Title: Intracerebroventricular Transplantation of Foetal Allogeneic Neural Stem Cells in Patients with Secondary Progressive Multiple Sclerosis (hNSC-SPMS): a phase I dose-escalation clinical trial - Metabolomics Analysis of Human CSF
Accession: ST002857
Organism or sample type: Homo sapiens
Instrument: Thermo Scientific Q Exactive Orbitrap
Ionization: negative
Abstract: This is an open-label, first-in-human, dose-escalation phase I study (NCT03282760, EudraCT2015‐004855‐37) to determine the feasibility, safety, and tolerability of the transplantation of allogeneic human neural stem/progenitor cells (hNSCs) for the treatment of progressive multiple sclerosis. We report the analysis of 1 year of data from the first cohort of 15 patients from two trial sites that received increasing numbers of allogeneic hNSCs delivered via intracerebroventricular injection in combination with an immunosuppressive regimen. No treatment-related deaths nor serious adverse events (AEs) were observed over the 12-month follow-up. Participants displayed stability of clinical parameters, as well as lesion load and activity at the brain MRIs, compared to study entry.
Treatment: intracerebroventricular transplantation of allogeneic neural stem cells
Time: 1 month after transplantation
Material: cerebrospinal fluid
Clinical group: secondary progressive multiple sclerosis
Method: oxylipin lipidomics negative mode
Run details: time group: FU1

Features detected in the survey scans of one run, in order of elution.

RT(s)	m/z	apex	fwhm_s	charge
224	551.1476	5.0e4	21	1
224	345.2282	4.5e4	2	-
224	201.1127	4.2e4	34	-
224	554.1249	4.0e4	2	1
224	315.0213	3.9e4	2	-
224	559.0880	3.9e4	2	-
224	658.1345	3.9e4	2	-
224	241.2169	3.3e4	4	-
224	249.1531	3.1e4	11	-
224	557.0869	3.0e4	1	-
224	283.9944	2.7e4	3	-
224	297.1336	2.5e4	4	-
224	302.0052	2.4e4	3	-
224	335.0465	2.2e4	1	-
224	253.2169	2.2e4	3	-
224	179.0817	2.2e4	6	-
224	243.1238	2.1e4	28	-
224	375.0244	2.8e5	2	1
224	357.0140	2.7e5	2	1
224	315.0579	1.8e5	2	-
224	315.1369	1.6e5	2	1
224	129.0545	1.3e5	55	-
224	421.0843	8.7e4	2	-
224	284.9742	6.6e4	2	-
224	411.1580	5.6e4	25	1
224	283.2643	5.3e4	4	-
224	669.4377	5.2e4	2	1
224	208.9755	5.1e4	2	-
224	517.2439	5.0e4	2	-
224	573.3646	4.7e4	3	-
224	405.0894	4.4e4	3	-
224	160.9726	3.0e4	4	-
224	435.0996	2.4e4	1	-
224	317.0546	2.1e4	3	-
224	102.9322	2.0e4	3	-
224	221.1543	1.9e5	2	1
224	283.1104	1.4e5	3	1
224	361.1633	1.3e5	2	1
224	227.1649	1.0e5	10	-
224	243.0178	7.4e4	2	-
224	220.1465	4.2e4	1	-
224	311.0629	4.0e4	3	-
224	361.0632	3.1e4	3	-
224	411.0010	2.5e4	1	-
224	271.0131	2.4e4	3	-
224	507.0301	2.3e4	2	-
224	129.0181	2.1e4	31	-
224	229.0011	2.1e4	3	-
225	236.1051	2.4e5	2	1
225	351.0344	9.5e4	4	1
225	113.0230	2.5e4	22	-
225	202.9389	2.4e4	15	-
225	309.0836	5.3e4	4	-
225	431.2648	3.9e4	1	-
225	242.1757	3.6e4	18	-
225	238.6772	3.2e4	4	-
225	584.1390	2.9e4	23	-
225	209.1540	2.5e4	14	-
225	431.2285	2.5e4	4	-
225	705.3284	2.9e5	2	1
225	117.0544	1.8e5	82	-
226	467.2649	2.5e5	2	1
226	279.1582	3.1e4	3	-
226	183.0767	2.4e4	11	-
226	257.1757	2.2e5	3	1
226	237.0436	7.6e4	3	-
226	253.0750	5.0e4	3	-
226	182.0815	3.1e4	56	-
226	331.2491	2.5e4	3	-
226	438.2132	2.5e4	1	-
227	393.2282	8.2e4	2	1
227	315.1811	4.3e4	3	-
227	445.2961	3.9e4	3	1
227	127.0386	2.4e4	5	-
228	431.2196	1.2e5	2	1
228	343.2125	8.8e4	2	-
228	223.3756	7.9e4	4	-
228	495.2600	6.1e4	2	-
228	253.1441	1.9e4	23	-
228	341.2334	2.7e4	5	-
228	400.1798	2.0e4	2	-
229	285.1343	1.3e5	3	1
229	211.0607	4.1e4	3	-
229	431.2648	3.5e4	2	-
229	353.1219	2.1e4	2	-
230	358.0134	5.4e4	3	-
230	411.0010	2.7e4	2	-
230	375.0245	2.6e5	3	1
230	761.3548	2.6e4	5	1
230	327.1637	2.1e4	4	-
230	243.1964	1.1e5	3	-
230	425.0534	8.1e4	2	-
230	365.0345	5.3e4	1	-
230	427.0500	4.6e4	1	-
231	168.0188	2.5e5	2	-
231	209.0666	2.4e5	3	-
231	431.0326	2.3e5	3	1
231	150.9877	2.2e5	2	-
231	483.9981	1.5e5	3	1
231	226.0064	1.4e5	3	-
231	226.9866	1.1e5	2	-
231	137.0264	1.0e5	3	-
231	275.0365	8.3e4	3	-
231	211.0458	7.7e4	2	-
231	384.9498	6.5e4	3	-
231	382.9491	5.1e4	3	-
231	381.9503	4.9e4	3	-
231	449.0434	4.8e4	3	1
231	323.1841	4.8e4	3	-
231	329.0915	4.5e4	2	-
231	353.0407	4.1e4	3	-
231	383.9499	3.7e4	3	-
231	495.2998	3.4e4	2	-
231	386.9526	3.3e4	2	-
231	168.9984	3.2e4	2	-
231	475.1973	3.1e4	1	-
231	624.0495	2.8e4	2	1
231	151.9873	2.6e4	1	-
231	210.0659	2.3e4	2	-
231	319.0335	2.2e4	3	-
231	643.2912	2.0e4	1	-
231	318.0364	2.0e4	4	-
231	195.0144	2.3e5	2	-
231	224.0322	9.5e4	1	-
231	243.0178	6.9e4	3	-
231	387.9883	6.8e4	3	1
231	384.9901	6.6e4	3	-
231	213.0252	5.0e4	2	-
231	289.0588	3.9e4	2	-
231	152.9670	3.9e4	2	-
231	277.0334	3.4e4	3	-
231	269.0341	3.2e4	2	-
231	242.0380	3.0e4	3	-
231	380.9490	2.7e4	4	-
231	196.0139	2.3e4	2	-
232	333.1380	3.1e5	2	1
232	378.9511	4.4e4	3	-
232	157.1223	2.5e4	7	-
232	316.0569	3.0e5	3	-
232	317.0542	2.2e5	2	1
232	351.0344	8.9e4	3	1
232	253.1810	2.3e4	4	-
232	201.1490	4.2e4	21	-
232	285.5675	2.6e4	3	-
232	284.5616	2.1e4	3	-
233	447.0643	1.8e5	6	1
233	223.3753	8.6e4	3	1
233	239.4448	4.9e4	3	-
233	273.1708	4.8e4	3	-
233	238.6721	4.0e4	3	-
233	501.0516	3.7e4	5	-
233	503.0490	2.3e4	4	-
233	387.2864	1.8e5	2	1
233	241.1443	9.3e4	5	-
233	197.1540	4.0e4	4	-
233	573.3649	2.4e4	3	-
233	585.2858	2.3e4	3	-
233	327.2177	2.3e4	12	-
233	375.0245	2.8e5	3	1
233	386.2913	3.7e4	2	-
233	393.1050	2.6e4	4	-
234	357.0139	2.5e5	3	1
234	431.1839	2.4e5	2	1
234	211.0606	7.7e4	2	-
234	285.1343	7.6e4	3	-
234	421.1569	2.9e4	2	-
234	411.0011	2.6e4	3	-
234	311.0630	5.9e4	2	-
234	225.1493	3.1e4	10	-
235	302.0048	2.8e5	2	-
235	303.0024	2.1e5	2	-
235	427.0324	1.4e5	2	1
235	368.9931	1.3e5	2	1
235	437.0614	1.2e5	2	1
235	222.6834	5.2e4	3	-
235	343.0528	3.6e4	4	-
235	271.0131	2.8e4	3	-
235	238.6774	2.8e4	3	-
235	127.0386	2.3e4	4	-
235	228.9658	9.4e4	2	-
235	235.0073	4.7e4	2	-
235	429.0471	4.2e4	2	-
235	249.1491	3.7e4	2	-
235	481.0875	3.5e4	2	-
235	304.0016	2.8e4	3	-
235	444.9959	2.5e4	1	-
235	445.9941	2.3e4	1	-
235	150.9877	1.8e5	3	-
235	375.0602	9.9e4	3	1
235	150.0118	5.0e4	5	-
235	249.9781	2.9e4	9	-
235	355.0354	2.2e4	2	-
235	151.9874	2.2e4	3	-
236	479.1084	6.5e4	3	-
236	283.1552	4.0e4	2	-
236	431.0328	2.6e5	3	1
236	282.9948	1.3e5	3	-
236	224.0321	1.2e5	5	-
236	435.0821	9.7e4	2	1
236	302.0223	6.9e4	2	-
236	283.9941	2.7e4	3	-
236	417.0717	2.6e4	4	-
236	527.0206	2.7e5	2	1
236	436.9699	7.7e4	2	1
236	229.1440	6.5e4	3	-
236	335.0034	6.2e4	2	-
236	337.0000	3.1e4	2	-
236	303.0200	2.9e4	2	-
236	573.0261	2.8e4	2	-
236	311.1862	2.7e4	2	-
237	271.1915	1.2e5	2	1
237	266.1035	8.1e4	3	-
237	562.9975	2.8e4	2	-
237	358.9933	3.6e4	6	-
238	507.2237	4.0e4	2	-
238	291.0160	1.7e5	2	-
238	269.2123	1.6e5	28	1
238	233.0280	1.2e5	2	-
238	421.0301	9.2e4	3	1
238	439.0533	5.7e4	2	-
238	411.0009	2.5e4	3	-
238	292.0153	2.0e4	2	-
239	320.1901	7.1e4	2	-
239	376.0243	5.3e4	3	-
239	377.0210	3.4e4	3	-
239	317.1064	2.3e4	4	-
239	316.9480	2.1e4	24	-
239	280.9890	2.0e4	4	-
239	285.2072	2.4e5	3	1
239	307.1905	5.6e4	4	1
239	284.9743	5.1e4	2	-
241	345.0682	1.5e5	2	-
241	257.2123	5.8e4	5	-
241	501.0516	5.2e4	1	-
241	447.3116	4.6e4	2	-
241	493.0693	3.2e4	5	-
241	503.0488	2.9e4	2	-
241	335.1173	2.5e4	4	-
241	226.0065	7.9e4	2	-
241	227.0039	5.0e4	2	-
241	367.0140	4.9e4	3	-
241	301.0231	2.3e5	2	-
241	297.5797	1.7e5	1	-
241	282.9944	9.3e4	2	1
241	281.0150	5.1e4	3	-
241	433.0120	3.9e4	3	-
241	325.2382	3.8e4	3	-
241	403.0481	3.1e4	3	-
242	296.5122	2.2e5	2	-
242	687.3178	1.4e5	3	1
242	680.0758	1.2e5	2	1
242	416.0015	1.2e5	3	-
242	239.0227	1.2e5	2	-
242	138.0259	1.1e5	3	-
242	313.4983	1.1e5	1	-
242	455.9851	5.3e4	2	-
242	222.6796	5.0e4	2	-
242	151.0784	4.7e4	2	-
242	361.0634	4.3e4	2	-
242	403.1103	3.8e4	5	-
242	194.9235	2.4e4	12	-
242	187.9410	2.3e4	11	-
242	239.1649	2.3e4	10	-
242	141.0546	2.2e4	17	-
242	224.0314	3.2e5	2	-
242	317.0544	1.8e5	2	-
242	558.0170	1.8e5	3	1
242	133.0678	1.6e5	3	1
242	240.0635	1.3e5	4	-
242	159.0084	9.4e4	3	-
242	343.0528	6.6e4	3	-
242	264.9828	6.5e4	2	-
242	353.0491	5.8e4	2	-
242	458.9681	4.6e4	3	-
242	302.9848	4.2e4	3	-
242	333.1381	4.2e4	4	-
242	287.2223	4.1e4	3	-
242	474.9633	4.1e4	2	-
242	455.9690	3.9e4	2	-
242	456.9679	3.1e4	3	-
242	269.1509	3.1e4	28	-
242	127.0385	3.1e4	8	-
242	127.0369	2.8e4	7	-
242	155.0703	2.5e4	6	-
242	179.0738	2.2e4	3	-
242	381.0536	1.8e5	3	1
242	451.0225	1.5e5	1	1
242	413.0029	9.5e4	3	-
242	458.0004	7.7e4	3	-
242	435.2958	7.1e4	2	-
242	277.1442	4.0e4	2	-
242	423.1928	2.7e4	4	-
242	157.1223	2.5e4	3	-
242	360.9736	2.0e4	4	-
243	391.2701	4.8e4	8	-
243	525.0410	4.2e4	3	-
243	417.0014	3.3e4	3	-
243	255.1601	3.0e4	3	-
243	415.0029	2.7e4	4	-
243	645.1307	2.2e4	15	-
243	217.1117	2.2e4	5	-
243	744.1404	3.2e4	11	-
243	285.1342	2.4e4	3	-
243	647.3431	2.1e4	2	-
243	313.6570	1.4e5	2	1
243	226.9866	2.5e4	2	-
243	573.1093	2.2e4	20	-
244	495.0488	2.4e5	2	1
244	449.0432	1.5e5	2	-
244	239.4453	2.9e4	1	-
244	259.1187	2.4e4	4	-
244	485.0195	3.2e4	4	-
244	541.0363	2.7e4	2	-
244	385.0815	2.8e4	3	-
245	389.2549	2.4e4	4	-
246	345.1685	2.0e4	2	-
246	388.1556	1.7e5	2	1
246	277.1809	8.9e4	2	1
246	215.1648	8.1e4	5	1
246	371.2440	5.3e4	2	-
246	315.1810	4.6e4	2	-
246	209.0123	4.3e4	2	-
246	365.0347	2.2e4	4	-
246	301.0232	3.0e5	4	-
246	569.1713	1.2e5	2	1
246	367.0140	4.7e4	4	1
247	431.0327	2.2e5	6	1
247	374.0453	1.4e5	3	-
247	419.0509	1.3e5	2	1
247	425.0535	1.1e5	4	1
247	315.0216	1.0e5	3	-
247	375.0414	8.8e4	3	-
247	316.0205	2.2e4	3	-
247	285.2072	1.3e5	3	1
247	747.3757	8.3e4	4	1
247	247.1701	6.2e4	2	-
247	329.0734	4.9e4	2	-
247	127.0378	2.1e4	5	-
247	307.1893	2.0e4	4	-
248	391.2855	6.6e4	2	1
248	525.0413	5.4e4	2	1
248	229.1805	3.8e4	4	-
248	434.9909	3.1e4	4	-
248	238.6724	2.0e4	4	-
248	431.3173	3.0e4	3	-
248	249.9781	2.9e4	19	-
248	283.2281	2.1e4	17	-
249	393.1509	7.1e4	2	-
249	315.1344	4.5e4	2	-
249	387.1339	3.0e4	2	-
249	127.0382	2.6e4	6	-
249	317.1063	2.6e4	5	-
249	283.1918	2.6e4	13	-
249	429.3009	2.0e5	2	1
249	277.1445	8.6e4	2	-
249	475.3065	5.4e4	2	1
249	311.0630	5.0e4	6	-
249	497.2887	4.2e4	2	-
249	289.9368	3.8e4	20	-
249	300.2181	3.4e4	4	-
249	303.9886	3.3e4	18	-
249	575.0702	2.2e4	2	-
249	160.9726	1.9e4	20	-
250	387.2390	6.7e4	2	1
251	513.0592	3.1e5	2	1
251	304.9643	2.2e5	2	-
251	423.0094	2.0e5	2	1
251	232.9243	9.6e4	2	-
251	495.0489	8.3e4	2	1
251	557.0854	7.4e4	2	1
251	350.9698	6.3e4	2	-
251	627.0366	5.8e4	2	1
251	512.9782	5.6e4	2	1
251	347.0113	4.5e4	2	-
251	434.9624	4.1e4	2	-
251	305.9633	4.1e4	2	-
251	274.9718	4.0e4	2	-
251	380.9967	3.4e4	2	-
251	530.0497	3.4e4	2	-
251	306.9611	3.1e4	2	-
251	517.0308	2.8e4	2	-
251	376.0247	2.4e4	2	-
251	466.9728	2.2e4	2	-
251	467.0535	2.1e4	2	-
251	581.0476	2.0e4	3	-
251	453.0369	2.0e4	2	-
251	313.1816	2.2e4	2	-
251	385.3074	2.7e4	3	-
251	272.2312	2.3e4	9	-
252	307.1586	1.4e5	2	1
252	795.3756	3.0e4	3	1
253	271.2280	1.1e5	9	-
253	292.9952	3.3e4	2	-
253	334.1393	2.5e4	5	-
253	391.2703	2.0e4	2	-
253	301.0231	3.1e5	3	-
253	425.0534	1.8e5	3	1
253	302.0223	4.3e4	3	-
253	226.9866	6.9e4	2	-
253	367.0138	4.3e4	2	-
